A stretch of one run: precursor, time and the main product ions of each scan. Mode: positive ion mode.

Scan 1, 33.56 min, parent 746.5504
90.9754 8
184.0741 100
185.0733 11
264.2700 8
265.2585 8
267.2675 10
308.2985 12
339.2907 12
561.4652 7
603.5251 9
604.5314 9
605.5510 51
606.5485 45
608.5533 12

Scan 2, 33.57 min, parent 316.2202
120.0497 6
158.0682 5
159.0679 100
160.0727 8
162.0570 38
163.0585 7
172.0762 18
173.0831 7
175.0630 11
186.0910 29
187.0982 6
188.0880 6
214.1194 10
298.2199 10

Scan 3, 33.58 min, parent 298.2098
95.0870 13
135.1086 11
146.0594 12
159.0685 56
160.0764 19
168.0818 20
172.0744 71
173.0853 29
183.1765 15
184.0749 96
185.0832 100
186.0905 41
187.0983 13
266.9628 11

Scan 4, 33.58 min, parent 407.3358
124.9972 4
135.1147 3
137.0082 3
137.1385 3
184.0739 100
185.0759 15
185.8883 4
195.0755 3
205.1901 3
262.2486 4
264.2690 46
265.2730 9
266.2775 3
339.1553 4

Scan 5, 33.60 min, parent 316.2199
120.0431 12
144.0444 14
158.0612 11
159.0674 100
160.0711 23
162.0546 28
163.0566 7
172.0755 23
173.0841 13
186.0913 30
187.0963 8
228.1430 12
270.1757 8
298.2180 16

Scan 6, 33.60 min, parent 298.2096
86.8934 6
125.1350 8
145.0860 7
157.0814 7
159.0663 46
160.0788 6
168.0822 16
172.0764 29
173.0817 16
184.0765 62
185.0829 100
186.0890 27
187.0899 11
198.0961 14

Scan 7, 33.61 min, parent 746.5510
113.1349 7
135.0023 15
136.0115 7
158.9611 7
184.0752 100
200.9493 10
209.1912 7
265.2484 12
309.1840 7
339.2919 7
603.5350 11
605.5465 66
606.5518 43
607.5644 10

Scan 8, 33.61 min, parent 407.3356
111.1220 5
123.1169 5
124.9998 5
135.0023 7
135.1202 5
137.0990 5
163.1473 7
184.0736 100
185.0753 10
263.2848 5
264.2679 47
265.2733 6
363.2233 6
405.1634 5

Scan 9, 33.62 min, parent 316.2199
158.0574 6
159.0683 100
160.0719 10
161.0790 6
162.0554 75
163.0607 8
172.0755 28
173.0798 15
174.0884 7
175.0618 15
186.0913 18
187.0962 6
214.1220 12
298.2167 14

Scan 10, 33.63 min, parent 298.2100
159.0678 26
160.0756 8
168.0817 13
169.0851 5
172.0783 32
173.0837 8
184.0762 47
185.0835 100
186.0925 16
187.0885 5
198.0919 12
199.0965 8
200.1055 5
212.1049 6

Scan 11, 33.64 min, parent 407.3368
107.0821 4
111.1186 4
125.0016 3
149.1303 6
166.0632 3
184.0738 100
194.2072 3
203.0821 3
225.1048 4
233.9702 4
264.2679 39
265.2686 11
338.1563 4
374.2385 4

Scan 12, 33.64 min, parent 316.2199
116.0505 12
144.0455 25
158.0594 14
159.0677 100
160.0729 20
162.0549 32
163.0560 6
172.0755 18
175.0653 6
186.0921 26
187.0965 14
188.0687 7
242.1537 7
298.2201 7

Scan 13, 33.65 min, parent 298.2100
159.0687 60
160.0715 13
168.0779 12
172.0762 33
173.0797 8
174.0911 5
184.0758 89
185.0842 100
186.0910 45
187.0977 8
198.0931 12
212.1077 7
213.1093 5
214.1282 6

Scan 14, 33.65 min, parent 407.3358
124.9984 3
126.1358 4
132.9931 3
163.1475 3
184.0739 100
185.0786 17
254.0687 4
264.2695 48
265.2724 12
310.2971 4
349.3561 3
405.2672 2
405.3118 3

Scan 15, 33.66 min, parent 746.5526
124.0166 7
158.9637 8
184.0745 100
185.0788 8
186.0783 7
200.9547 15
268.2771 8
299.2175 8
341.3133 8
408.4001 9
464.3144 7
605.5500 75
606.5557 47
607.5603 8

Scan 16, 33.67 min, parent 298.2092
99.0817 5
158.0605 5
159.0676 46
159.0992 5
160.0755 6
168.0801 11
172.0763 45
173.0857 8
184.0761 74
185.0835 100
186.0912 33
198.0926 12
199.0972 6
256.1713 7

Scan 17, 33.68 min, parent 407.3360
95.0840 3
104.1101 5
110.1079 5
113.0525 4
125.0014 8
184.0748 100
185.0787 13
220.9301 4
224.1723 4
263.2545 4
264.2667 46
265.2714 14
293.2356 4
368.3997 4

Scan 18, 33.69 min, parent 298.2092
102.9586 5
159.0687 60
160.0737 9
168.0810 14
172.0767 58
173.0832 11
183.0798 6
184.0778 72
185.0843 100
186.0888 32
187.0946 8
198.0898 27
199.0992 7
200.1084 5

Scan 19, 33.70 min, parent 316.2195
149.0587 10
158.0625 11
159.0686 100
160.0707 17
162.0553 54
172.0763 38
173.0855 17
175.0632 25
186.0888 9
200.1039 10
214.1241 8
248.8850 9
268.0363 10
298.2211 8

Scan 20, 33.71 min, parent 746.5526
158.9644 7
184.0734 100
185.0777 9
186.0838 8
265.2575 7
283.0126 7
308.2989 10
308.9606 7
310.3077 11
339.3315 7
603.5353 10
605.5505 38
606.5577 21
607.5609 16

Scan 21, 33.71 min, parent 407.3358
107.0868 4
114.0909 4
118.9760 5
121.1066 4
125.0020 5
135.0017 6
141.9679 8
152.1517 5
184.0745 100
185.0750 13
264.2678 53
265.2712 11
300.1366 4
346.2858 4

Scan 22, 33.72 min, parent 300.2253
132.0797 9
159.0683 89
160.0724 24
162.0571 8
168.0817 31
170.0630 11
172.0758 64
173.0826 19
184.0762 61
185.0838 67
186.0861 16
187.0906 21
198.0929 15
298.2162 100

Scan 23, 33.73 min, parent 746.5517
184.0739 100
185.0758 14
279.0991 8
308.2953 16
310.9104 8
322.2810 8
340.2868 8
341.3163 10
372.1032 8
511.3918 8
603.5251 8
605.5484 77
606.5505 33
607.5597 13

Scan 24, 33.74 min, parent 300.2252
159.0684 100
160.0724 18
160.1341 5
172.0771 51
173.0835 9
184.0754 31
185.0817 29
186.0895 15
198.0925 8
216.8760 5
228.1386 8
242.1955 6
248.1482 5
298.2166 52

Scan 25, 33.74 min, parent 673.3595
117.0922 11
157.0915 13
186.0755 13
265.2718 13
315.1059 53
381.2605 100
382.2394 12
382.2633 40
398.9082 13
503.2482 43
505.2623 22
527.3165 55
527.4058 17
528.3057 32

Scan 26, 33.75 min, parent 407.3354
107.0847 4
111.0843 4
125.0005 3
135.1203 4
184.0751 100
185.0755 11
185.0977 4
264.2691 42
265.2733 15
378.2576 3

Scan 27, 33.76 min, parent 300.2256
74.0589 6
159.0690 100
160.0732 18
172.0757 67
173.0837 9
174.0826 7
184.0753 19
185.0857 18
186.0897 14
209.1425 5
212.1043 8
214.1249 8
281.1791 5
298.2157 23

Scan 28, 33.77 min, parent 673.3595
129.0579 9
138.0562 10
150.0618 8
169.0490 19
172.1483 9
187.0642 8
282.2838 10
315.1047 50
377.2452 9
381.2613 100
382.2606 16
503.2463 33
527.3196 17
528.3218 14

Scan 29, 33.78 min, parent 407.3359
123.1128 4
124.9969 5
140.0130 4
141.1139 4
184.0743 100
185.0772 7
206.1484 4
262.2538 3
264.2691 55
265.2711 20

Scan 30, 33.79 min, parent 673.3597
129.9858 10
204.0867 7
265.2764 10
301.2401 8
315.1057 44
316.1118 12
333.1175 10
357.1933 9
381.2618 100
382.2666 29
503.2460 43
504.2443 8
527.3195 29
528.3213 19

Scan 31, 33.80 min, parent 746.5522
184.0729 100
185.0751 17
265.2557 13
267.2654 10
278.8867 8
294.9439 8
308.2916 10
339.2961 19
482.3243 9
603.5333 9
605.5494 90
606.5586 16
607.5634 9
707.9838 7

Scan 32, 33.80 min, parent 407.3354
98.9808 4
104.1083 8
109.1024 4
122.0625 4
135.0008 6
149.1402 5
177.1690 5
184.0738 100
185.0775 11
250.1271 4
264.2694 38
265.2718 23
268.2708 4
310.9210 4

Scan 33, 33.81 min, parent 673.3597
158.9599 8
171.1359 10
211.1315 13
315.1061 55
316.1069 18
333.1276 11
357.1987 9
381.2620 100
382.2645 35
503.2456 45
504.2495 9
505.2430 7
527.3179 48
529.3257 7

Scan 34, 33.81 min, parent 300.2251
95.0871 6
105.0309 8
158.0600 7
159.0681 100
160.0732 14
166.9793 7
172.0757 64
173.0834 17
185.0823 9
186.0934 7
228.1328 7
244.1645 7
268.2608 7
298.2164 10

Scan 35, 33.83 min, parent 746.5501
135.1180 10
168.0705 8
184.0743 100
185.0772 13
267.2694 9
337.1116 8
339.2882 16
342.1134 8
357.1330 8
384.1352 9
483.1497 8
605.5447 81
606.5515 40
607.5538 8

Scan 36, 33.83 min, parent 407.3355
116.9567 4
125.0019 5
134.9972 5
149.0017 5
167.1438 4
184.0741 100
185.0757 13
186.0757 3
264.2685 57
265.2733 17
266.2703 7
339.3056 4

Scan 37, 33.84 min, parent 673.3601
138.0551 5
171.1444 4
211.1325 9
315.1054 43
316.1113 14
317.1139 5
357.1898 6
381.2616 100
382.2642 22
383.2609 5
503.2466 37
504.2492 13
527.3179 35
528.3206 9

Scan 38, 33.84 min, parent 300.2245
93.0679 7
153.9598 7
159.0683 100
160.0742 7
168.0809 6
172.0779 40
173.0841 11
184.0794 9
186.0885 7
214.1295 6
228.1340 7
298.2111 9

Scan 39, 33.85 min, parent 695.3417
186.0784 6
216.9179 6
233.1105 13
251.0524 12
286.9938 9
313.2605 6
395.3186 6
501.8324 6
510.4232 4
525.2307 100
526.2324 20
527.2279 12
543.2348 5

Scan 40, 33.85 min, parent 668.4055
129.0542 35
135.1183 21
147.0656 34
153.1282 80
171.1384 100
172.1440 18
189.1502 56
201.0761 22
239.0885 19
275.1132 17
315.1080 33
381.2610 45
503.2441 39
527.3180 22

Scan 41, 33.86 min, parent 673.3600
169.0486 8
171.1341 6
264.2715 3
315.1055 50
316.1084 8
333.1157 6
357.1901 8
381.2610 100
382.2673 30
383.2663 4
503.2478 33
504.2508 11
527.3207 37
528.3224 14

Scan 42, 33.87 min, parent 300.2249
110.1080 12
131.0831 11
156.0868 10
159.0241 10
159.0686 100
160.0728 36
172.0774 47
185.0804 12
186.0867 10
240.2380 10
246.9036 10
265.2215 10
298.2178 10

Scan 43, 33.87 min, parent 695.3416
131.9657 7
158.9614 6
177.0130 13
223.0604 7
251.0503 12
288.9194 5
294.9464 6
341.9668 6
358.0735 7
439.3316 6
507.4435 6
521.3826 6
525.2296 100
526.2374 34

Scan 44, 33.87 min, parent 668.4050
111.0450 28
129.0544 33
135.1167 23
138.0558 24
147.0650 21
153.1277 71
171.1387 100
172.1435 26
189.1463 34
190.1549 25
315.1051 44
381.2630 51
503.2480 40
527.3220 28

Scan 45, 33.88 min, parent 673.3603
211.1321 7
264.2573 4
315.1070 57
316.1113 11
333.1166 6
357.1884 4
381.2623 100
382.2649 20
383.2706 5
503.2459 45
504.2504 15
527.3199 47
528.3188 13
529.3287 5

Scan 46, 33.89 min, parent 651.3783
111.0444 18
129.0547 41
135.1190 31
147.0661 34
153.0558 19
153.1274 67
171.0648 21
171.1386 100
172.1413 18
189.1482 26
239.0921 40
257.1006 26
275.1141 28
293.1233 36

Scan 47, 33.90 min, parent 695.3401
107.9673 6
215.0500 7
224.0741 6
226.9496 8
251.0555 9
288.9218 7
314.2714 6
318.1785 7
357.1445 8
490.7761 7
525.2296 100
526.2336 38
527.2314 5
528.2240 7

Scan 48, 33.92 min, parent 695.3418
153.0531 6
171.1026 7
251.0446 6
367.2749 5
435.3763 6
507.4122 6
509.4643 8
525.2285 100
526.2307 31
527.2429 5
543.2515 8
600.5256 6

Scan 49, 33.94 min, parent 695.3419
116.0852 5
186.0185 6
189.1038 6
215.0905 7
226.9561 6
233.1103 8
251.0510 6
294.9265 6
343.1585 6
362.9430 7
379.1629 11
525.2287 100
526.2318 29
527.3508 6

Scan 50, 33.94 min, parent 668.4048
113.0597 8
129.0543 21
147.0657 22
153.0541 11
153.1273 47
154.1336 11
171.1380 100
189.1502 23
239.0932 9
315.1063 13
341.2698 9
381.2597 35
503.2463 21
527.3206 9

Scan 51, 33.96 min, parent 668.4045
129.0553 25
135.1166 27
147.0658 20
153.0565 11
153.1280 53
171.1384 100
189.1495 21
239.0927 24
275.1140 12
315.1053 26
341.2643 12
381.2601 20
503.2430 13
527.3195 18

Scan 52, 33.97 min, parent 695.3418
233.1288 7
251.0482 9
259.0692 6
274.1387 6
303.1412 5
385.2392 5
412.2751 5
511.4505 5
525.2295 100
526.2301 35
527.2367 12
529.0789 5

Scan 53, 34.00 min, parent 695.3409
146.9771 5
153.1220 6
204.0866 5
237.0707 4
251.0533 6
252.0486 5
386.2266 3
406.2330 5
525.1525 9
525.2295 100
526.2303 26
527.2359 13
543.2498 4

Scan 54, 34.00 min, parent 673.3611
153.1287 5
211.1313 7
315.1058 50
316.1097 14
333.1138 8
357.1898 4
381.2621 100
382.2644 24
383.2653 4
503.2484 46
504.2507 11
527.3199 37
528.3245 14
529.3262 3

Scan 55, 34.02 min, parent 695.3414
117.0986 5
194.0770 4
233.1133 7
251.0453 4
257.1490 5
283.2599 4
316.1702 5
379.1783 5
385.2313 3
525.2285 100
526.2313 28
527.2408 12
543.2390 3
544.2515 4

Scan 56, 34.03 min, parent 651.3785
111.0450 26
129.0552 28
135.1178 29
147.0662 31
153.0567 14
153.1278 66
171.1382 100
172.1411 19
189.1484 20
201.0755 16
239.0915 44
257.1019 21
275.1122 29
293.1237 32

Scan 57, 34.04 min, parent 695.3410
103.0514 5
126.0576 5
179.0237 5
226.9493 5
227.1171 5
251.0520 8
340.2328 6
356.9187 5
385.2281 8
525.2265 100
526.2330 16
543.2363 6
575.5122 6
615.2770 5

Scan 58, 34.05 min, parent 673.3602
169.0462 2
211.1298 7
315.1062 47
316.1107 6
317.1075 3
333.1215 6
357.1887 3
381.2621 100
382.2644 18
383.2668 6
503.2469 43
504.2543 13
527.3198 33
528.3214 11

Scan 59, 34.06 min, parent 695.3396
220.9418 7
226.9510 6
251.0507 13
379.1842 10
385.2311 10
497.1794 8
525.2299 100
526.2301 24
527.2388 13

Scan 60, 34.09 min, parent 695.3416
138.0600 8
177.0128 9
215.1049 9
226.9482 7
251.0444 10
288.9252 21
324.9207 8
356.9135 7
525.2288 100
526.2311 24
527.2306 5
528.2374 8
693.3661 6

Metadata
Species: Pseudomonas aeruginosa
Instrument: maXis
Preparation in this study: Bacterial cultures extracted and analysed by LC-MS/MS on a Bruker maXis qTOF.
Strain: PAO1
Genotype: wild type
Treatment: phenazine-1-carboxamide
Data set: Paeruginosa PAO1 - PhzF2 metabolomics
